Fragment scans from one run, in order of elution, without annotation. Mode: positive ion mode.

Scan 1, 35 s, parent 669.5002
622.029 100, 602.025 50, 623.027 28, 540.000 18, 477.995 9, 603.016 7, 582.023 7, 541.006 5, 368.255 5, 572.002 4, 649.544 4, 519.997 4, 639.970 4, 479.992 4, 481.077 4

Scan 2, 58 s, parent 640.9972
602.020 100, 603.023 21, 562.015 18, 582.025 13, 637.979 13, 518.006 10, 455.987 9, 522.000 8, 538.013 8, 617.971 7, 519.980 6, 339.227 6, 248.920 6, 391.974 6, 393.962 6, 539.999 5, 542.006 5, 622.036 5, 310.982 5, 583.010 5, 337.210 5, 453.975 5, 340.223 5, 602.972 4, 352.023 4, 599.955 4

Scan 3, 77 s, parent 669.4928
622.025 100, 602.016 49, 623.025 24, 540.009 19, 541.017 8, 603.024 8, 490.753 6, 618.985 6, 641.018 5

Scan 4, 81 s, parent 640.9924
602.023 100, 582.018 18, 603.011 11, 455.989 10, 339.225 6, 518.003 6, 274.930 6, 477.999 6, 540.006 6, 601.958 6, 541.997 5, 538.009 5, 393.963 5, 601.908 5, 619.960 5, 453.989 4, 252.036 4, 311.003 4, 435.981 4, 518.975 4, 543.027 4, 337.112 4

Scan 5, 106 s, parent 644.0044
602.018 100, 644.014 42, 603.015 16, 337.202 11, 582.026 10, 518.011 9, 604.036 9, 637.975 8, 339.215 7, 519.996 7, 630.982 6, 357.190 6, 617.965 6, 639.996 6, 521.947 6, 477.984 6, 562.010 6, 540.021 6, 537.996 5, 435.987 5

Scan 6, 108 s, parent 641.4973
602.025 100, 582.014 18, 603.024 14, 540.016 12, 639.969 11, 339.221 8, 619.958 8, 637.960 8, 455.994 8, 562.024 7, 518.008 7, 477.986 7, 371.971 6, 499.999 6, 637.996 6, 599.893 6, 538.009 5, 275.175 5, 167.999 5, 274.956 5, 542.004 5, 617.980 4, 337.209 4, 599.959 4, 541.003 4, 479.980 4, 341.214 4

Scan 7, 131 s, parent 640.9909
602.020 100, 582.012 9, 603.025 9, 455.977 6, 562.016 6, 583.021 5, 637.972 5, 337.206 4, 435.998 4, 617.978 4, 517.994 4, 520.006 4, 640.995 4, 339.225 3, 288.942 3, 343.203 3, 112.987 3

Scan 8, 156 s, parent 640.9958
602.021 100, 518.003 17, 582.010 17, 540.004 16, 637.971 16, 455.988 13, 603.024 13, 321.211 10, 562.005 9, 542.013 6, 339.224 5, 475.999 5, 335.173 5, 501.974 5, 393.977 5, 538.016 5

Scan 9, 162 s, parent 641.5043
602.026 100, 455.994 18, 603.025 13, 582.012 12, 539.993 10, 619.960 10, 517.993 9, 393.972 8, 562.010 6, 639.972 6, 501.987 5, 541.996 5, 339.219 5, 622.026 5, 296.942 5, 337.210 4, 371.971 4, 454.004 4, 391.924 4, 557.170 4, 125.996 4

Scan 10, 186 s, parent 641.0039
602.025 100, 603.021 17, 518.003 12, 582.027 11, 455.984 9, 562.011 6, 540.002 6, 617.964 6, 640.995 6, 541.999 5, 453.990 5, 442.942 4, 339.232 4, 435.982 4, 581.950 4

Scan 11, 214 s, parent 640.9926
602.028 100, 603.021 16, 518.007 14, 562.013 11, 582.013 11, 339.217 9, 617.964 8, 540.012 8, 319.199 7, 604.018 6, 297.115 5, 622.038 5, 637.971 5, 371.975 5

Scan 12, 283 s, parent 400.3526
400.356 100, 115.961 24, 133.970 19, 339.217 18, 148.964 17, 289.944 12, 373.964 12, 321.204 11, 116.976 11, 245.935 10, 331.956 10, 340.224 9, 185.946 8, 254.928 8, 117.959 8, 267.933 8, 271.963 7, 150.960 7, 131.971 7, 87.997 7, 208.966 6, 371.984 6, 352.947 6, 339.955 6, 337.205 6, 357.221 6, 119.955 5, 135.972 5

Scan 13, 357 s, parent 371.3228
268.265 100, 269.268 28, 247.933 17, 211.209 12, 245.938 7, 270.978 7, 353.950 6, 265.942 6, 189.956 5, 136.958 5, 251.927 5, 243.938 5, 355.950 5, 263.935 5, 229.918 5, 338.011 5, 215.140 5, 163.976 5, 100.972 4, 212.982 4, 222.977 4, 269.995 4

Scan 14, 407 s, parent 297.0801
283.031 100, 266.998 86, 225.043 62, 281.052 49, 284.031 33, 265.019 30, 248.990 29, 268.001 24, 227.019 19, 285.025 17, 282.053 12, 266.025 12, 226.043 12, 207.028 10, 249.994 7, 268.996 7, 229.002 6, 295.202 5, 208.033 4, 209.013 4, 229.944 4, 209.033 4, 192.975 3, 169.039 3, 107.048 3, 158.002 3, 191.000 3, 84.962 3

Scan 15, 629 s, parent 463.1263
225.043 100, 299.062 99, 223.063 53, 300.063 34, 281.049 31, 226.041 21, 207.032 20, 301.061 14, 285.010 14, 224.063 11, 227.039 11, 283.040 7, 355.068 7, 265.018 5, 209.029 4, 149.041 4, 282.047 4, 284.033 4, 287.007 4, 341.017 3, 208.031 3, 184.946 3, 267.994 3, 297.078 3, 169.037 2, 302.046 2, 209.008 2, 266.023 2

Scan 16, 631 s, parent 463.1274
225.043 100, 299.061 90, 223.063 50, 281.051 26, 300.064 25, 207.031 21, 226.043 18, 285.011 14, 301.059 11, 282.050 10, 283.035 9, 227.039 8, 224.065 7, 167.054 6, 355.070 6, 267.002 5, 286.007 4, 149.042 4, 356.070 3, 265.017 3, 208.030 2, 297.084 2, 209.012 2, 284.029 2, 267.996 2, 184.953 2, 302.059 2, 359.027 2

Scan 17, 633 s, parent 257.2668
257.268 100, 225.887 43, 88.075 35, 102.091 31, 116.104 27, 212.880 25, 148.963 23, 168.981 21, 151.939 20, 110.071 19, 116.982 19, 86.974 19, 137.130 19

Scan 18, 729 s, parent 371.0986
285.009 100, 266.997 47, 299.061 37, 286.009 37, 268.980 37, 283.028 22, 281.048 14, 287.007 13, 250.968 10, 269.977 10, 169.036 9, 301.059 9, 300.066 8, 284.028 8, 355.063 7, 167.049 7, 267.994 6, 282.052 5, 171.031 5, 225.052 5, 303.013 4, 149.047 4, 147.063 4, 229.027 4, 270.979 4, 284.967 4

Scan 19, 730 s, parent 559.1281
559.131 100, 287.006 5, 225.058 4, 301.061 4, 226.045 4, 357.066 3, 223.063 3, 299.060 2, 227.042 2, 224.065 2, 285.011 2, 358.069 2, 302.060 2, 300.060 2, 283.049 1, 355.075 1, 286.010 1, 356.070 1, 207.037 1, 208.032 1, 209.030 1, 359.057 1, 361.022 1, 288.004 1, 228.044 1, 268.990 1, 167.054 1, 373.103 1

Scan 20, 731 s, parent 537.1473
285.010 100, 355.070 82, 223.064 61, 225.043 57, 299.060 55, 356.071 32, 267.000 22, 286.010 20, 300.062 20, 281.050 16, 357.067 13, 226.044 11, 287.007 11, 207.034 10, 301.062 10, 224.064 10, 267.999 8, 359.027 7, 227.037 7, 303.021 6, 371.102 6, 149.044 4, 282.054 4, 372.103 4, 167.056 4, 373.080 3, 268.985 3, 283.028 3

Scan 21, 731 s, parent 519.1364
299.061 100, 281.051 35, 167.053 31, 300.063 31, 344.980 31, 149.044 27, 345.977 19, 168.056 17, 225.044 17, 221.084 12, 147.065 11, 301.060 11, 359.028 10, 239.093 9, 283.027 9, 326.967 9, 285.027 7, 223.062 7, 360.018 7, 341.017 6, 150.040 6, 265.018 6, 282.048 5, 327.964 5, 165.074 5, 302.067 4, 240.090 4, 222.086 4

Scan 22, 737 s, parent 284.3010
192.872 100, 228.893 93, 215.888 65, 238.873 53, 93.070 50, 130.126 42, 220.867 40, 144.136 38, 115.965 36, 233.905 36, 116.108 35, 202.864 33, 256.884 31, 102.090 31, 148.965 30, 100.081 28

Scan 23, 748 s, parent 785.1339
184.073 100, 185.077 6, 125.000 2

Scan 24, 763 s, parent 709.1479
709.150 100, 134.981 24, 357.073 11, 575.494 10, 595.475 10, 597.487 9, 534.536 8, 225.052 7, 300.057 7, 224.071 7, 193.083 7, 301.061 7, 261.225 6, 263.240 6, 319.208 5, 598.501 5, 361.023 5

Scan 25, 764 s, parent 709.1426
709.148 100, 597.490 16, 134.979 13, 355.073 7, 225.043 6, 357.078 6, 534.522 6, 356.070 5, 145.065 5, 573.482 5, 598.469 5, 287.003 5, 299.059 5, 596.504 5, 707.478 4

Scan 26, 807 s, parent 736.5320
736.530 100, 184.073 13, 342.278 6, 115.080 6, 303.274 6

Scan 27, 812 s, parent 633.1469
633.152 100, 299.062 10, 357.066 10, 167.057 8, 358.064 8, 301.060 8, 223.067 8, 227.039 7, 356.082 7, 360.023 7, 226.044 7, 177.177 6, 356.049 6, 225.066 6, 353.270 6, 361.024 5

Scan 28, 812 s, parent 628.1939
355.069 100, 223.064 41, 299.061 32, 285.009 32, 225.048 25, 359.027 22, 371.102 22, 356.067 19, 357.071 15, 300.061 13, 281.050 13, 286.011 13, 266.996 11, 372.104 9, 373.082 9, 301.056 8, 341.019 8, 429.092 7, 167.058 7, 224.061 5, 360.029 5, 207.037 5, 226.053 5, 267.993 5, 303.021 4, 149.040 4, 283.047 4, 282.050 4

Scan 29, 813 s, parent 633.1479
633.149 100, 357.068 8, 301.059 5, 285.008 4, 299.064 4, 355.068 4, 223.067 4, 358.071 4, 225.051 4, 356.066 4, 287.006 3, 227.039 3, 300.066 2, 286.012 2, 302.062 2, 373.102 2, 226.049 2, 360.029 1, 224.063 1, 359.066 1, 149.043 1, 266.994 1, 359.024 1, 361.021 1, 207.025 1, 342.017 1, 343.018 1, 430.096 1

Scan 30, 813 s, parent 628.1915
355.070 100, 299.062 67, 285.009 59, 223.063 58, 356.071 38, 225.043 35, 359.028 23, 357.067 21, 371.100 17, 266.999 16, 281.051 14, 300.061 13, 286.008 12, 224.064 11, 360.027 10, 301.061 10, 429.090 8, 226.044 8, 341.017 7, 372.102 7, 373.082 6, 297.082 6, 149.044 6, 287.007 5, 342.020 4, 167.058 4, 207.031 4, 282.052 4

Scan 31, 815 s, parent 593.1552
285.009 100, 355.071 82, 239.094 60, 299.061 54, 266.999 32, 221.085 28, 356.068 27, 286.011 26, 300.062 25, 149.045 21, 167.056 20, 281.051 16, 418.995 15, 287.006 15, 240.095 14, 344.972 14, 357.067 14, 400.989 13, 147.066 8, 268.003 7, 401.991 7, 283.037 7, 345.974 7, 301.060 6, 225.045 6, 268.983 6, 241.091 5, 222.087 5

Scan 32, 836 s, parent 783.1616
184.073 100, 783.167 56, 223.066 6, 357.274 4, 342.277 3, 86.096 3, 301.065 3, 356.058 3, 358.069 3, 125.000 2, 361.033 2, 123.043 2

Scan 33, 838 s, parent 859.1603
859.159 100, 283.018 7, 299.065 4, 225.043 3, 184.076 3, 379.150 3

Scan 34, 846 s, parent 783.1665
184.073 100, 783.166 80, 185.076 9, 357.076 6, 355.065 5, 356.073 4, 225.063 4, 429.083 3, 287.014 3, 223.063 3, 147.999 2, 281.058 2, 124.995 2, 233.171 2, 195.097 2

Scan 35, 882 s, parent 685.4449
575.502 100, 576.510 42, 571.498 33, 113.001 28, 219.177 22, 319.261 20, 341.008 20, 341.213 19, 625.519 19

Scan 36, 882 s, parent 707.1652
707.167 100, 357.066 16, 355.072 12, 607.393 6, 301.066 6, 361.023 6, 285.009 6, 575.519 6, 225.042 5, 299.061 5, 359.026 5, 360.030 4, 358.065 4, 123.035 4, 225.064 4, 551.324 3, 597.483 3, 356.075 3, 495.266 3, 287.004 3, 223.067 3, 705.449 3, 371.105 3, 374.109 3, 302.057 3, 598.489 3, 534.522 2, 149.040 2

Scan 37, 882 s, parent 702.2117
355.070 100, 299.062 64, 223.064 60, 359.027 43, 285.009 36, 356.072 32, 225.043 27, 429.088 24, 360.029 24, 371.102 20, 357.066 17, 300.065 16, 281.053 12, 224.064 12, 430.090 12, 297.087 12, 266.998 12, 341.021 11, 301.061 10, 361.025 9, 286.009 8, 373.101 8, 167.059 8, 207.034 7, 226.046 6, 342.016 6, 373.078 5, 431.087 5

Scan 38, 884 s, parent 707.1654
707.168 100, 357.067 11, 355.069 6, 356.070 5, 299.063 5, 223.064 4, 301.060 4, 285.010 4, 361.025 4, 300.060 4, 359.028 3, 360.028 3, 225.054 3, 358.068 3, 431.086 3, 287.008 3, 373.097 3, 224.066 2, 286.009 2, 227.040 2, 362.026 2, 432.082 2, 283.051 1, 167.057 1, 359.070 1, 288.011 1, 343.012 1, 281.055 1

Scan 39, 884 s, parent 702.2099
355.069 100, 299.061 58, 359.028 48, 223.064 48, 356.070 35, 285.009 34, 225.043 23, 371.100 19, 429.088 18, 357.067 17, 360.030 14, 341.018 14, 281.052 14, 300.062 13, 266.998 10, 286.010 10, 167.056 9, 224.066 9, 297.083 8, 361.026 8, 149.044 8, 301.061 7, 430.090 7, 373.085 6, 372.102 6, 287.008 5, 342.019 5, 431.088 5

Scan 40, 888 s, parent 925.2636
355.068 100, 359.029 43, 356.067 38, 223.065 29, 357.064 26, 429.091 23, 299.068 22, 922.023 18, 921.992 16, 225.046 16, 371.098 16, 372.102 14, 281.052 14, 285.007 14, 445.120 13, 360.040 12, 300.057 11, 361.031 11, 297.080 10, 447.121 8, 373.077 7, 430.094 7, 167.051 7, 922.998 7, 358.077 7, 301.048 6, 149.047 6, 147.059 6

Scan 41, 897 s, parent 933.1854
933.184 100, 931.216 29, 599.503 20, 930.226 13, 879.745 10, 880.748 7, 417.034 7, 543.470 6, 349.163 5, 617.487 5, 598.480 5, 337.274 5, 601.511 5, 341.019 5, 929.224 5, 361.018 4, 618.535 4, 359.038 4, 371.101 4, 600.502 4, 358.064 4

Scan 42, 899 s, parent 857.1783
857.184 100, 357.066 12, 223.060 7, 281.049 6, 299.073 6, 356.064 5, 225.037 4, 285.147 4, 853.948 4, 115.083 4, 433.201 4, 497.041 3, 503.225 3

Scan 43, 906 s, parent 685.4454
685.439 100, 573.486 9, 403.287 8, 575.510 5, 169.022 4, 261.220 4, 576.499 4, 404.290 3, 313.273 3, 193.081 3, 335.254 3, 317.249 3, 427.213 2, 223.094 2, 175.137 2, 382.152 2, 242.842 2, 97.068 2, 359.010 2

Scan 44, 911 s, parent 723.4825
685.435 100, 686.439 21, 551.326 16, 495.266 12, 607.388 11, 663.456 8, 496.269 5, 439.202 4, 608.389 4, 552.332 3, 664.452 2

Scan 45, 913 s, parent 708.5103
551.328 100, 495.264 97, 607.390 86, 663.451 50, 608.394 35, 496.273 28, 552.333 27, 664.456 26, 599.501 22, 439.205 19, 134.981 8, 595.466 8, 609.394 6, 553.342 6, 383.141 5, 497.278 5, 575.509 5, 440.202 4, 665.463 4, 647.420 3, 552.262 3, 263.243 3, 597.478 3, 498.286 3, 573.482 3, 600.509 3, 551.073 2, 596.484 2

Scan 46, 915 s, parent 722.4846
685.435 100, 495.266 50, 551.328 47, 607.389 31, 496.270 18, 663.453 17, 552.330 17, 608.395 12, 439.204 10, 664.458 8, 553.336 3, 497.271 3, 609.393 3

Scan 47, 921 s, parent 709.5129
551.328 100, 495.267 92, 607.390 65, 663.452 37, 552.330 35, 496.270 32, 608.390 29, 664.458 20, 439.204 19, 599.501 10, 440.203 8, 609.394 7, 553.335 7, 497.270 5, 383.140 5, 665.464 4, 263.237 3, 595.470 3, 648.429 3, 337.275 3, 647.418 3, 134.981 2, 687.471 2, 109.101 2

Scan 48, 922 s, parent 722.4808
685.434 100, 495.266 59, 551.329 59, 607.391 38, 552.331 22, 496.269 20, 663.451 20, 608.393 16, 439.203 14, 664.457 10, 609.398 4, 440.204 3, 553.331 3, 497.268 2

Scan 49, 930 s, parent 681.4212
495.267 100, 551.326 98, 607.388 61, 608.398 35, 663.451 34, 496.270 33, 552.333 27, 439.201 26, 569.305 21, 664.465 19, 513.234 17, 537.272 14, 481.215 11, 625.366 11, 514.250 9, 497.279 8, 570.304 8, 553.332 8, 440.204 7, 591.361 7, 609.402 7, 573.487 6, 383.138 6, 647.422 6, 482.223 6, 535.294 6, 593.341 4, 571.461 4

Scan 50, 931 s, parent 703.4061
671.384 100, 703.411 84, 672.388 38, 645.367 25, 497.275 18, 685.399 10, 646.376 10, 607.388 9, 483.228 8, 673.391 8, 701.428 7, 689.405 7, 660.343 6, 573.484 6, 134.981 6, 647.346 5, 595.461 5, 228.146 5, 672.328 5, 576.505 5, 631.303 5, 441.212 5, 686.393 4, 484.227 4, 498.279 4, 690.409 4, 81.069 4, 551.321 4

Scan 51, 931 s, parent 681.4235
495.265 100, 551.330 91, 607.388 54, 513.242 50, 569.302 41, 552.331 35, 496.271 32, 608.393 25, 537.276 25, 439.203 24, 663.453 20, 481.213 20, 625.356 20, 593.340 15, 514.239 11, 383.144 10, 664.457 10, 440.205 9, 591.358 9, 536.300 8, 479.244 8, 538.278 8, 457.180 8, 573.488 7, 535.294 7, 495.207 7, 626.370 7, 570.305 7

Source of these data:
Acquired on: maXis
Sample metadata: run type: blank
Project: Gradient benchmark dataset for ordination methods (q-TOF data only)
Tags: Non targeted LC-MS/MS, metabolomics, Benchmarking dataset, Gradient benchmarking dataset, Pyramid benchmarking dataset
Accession: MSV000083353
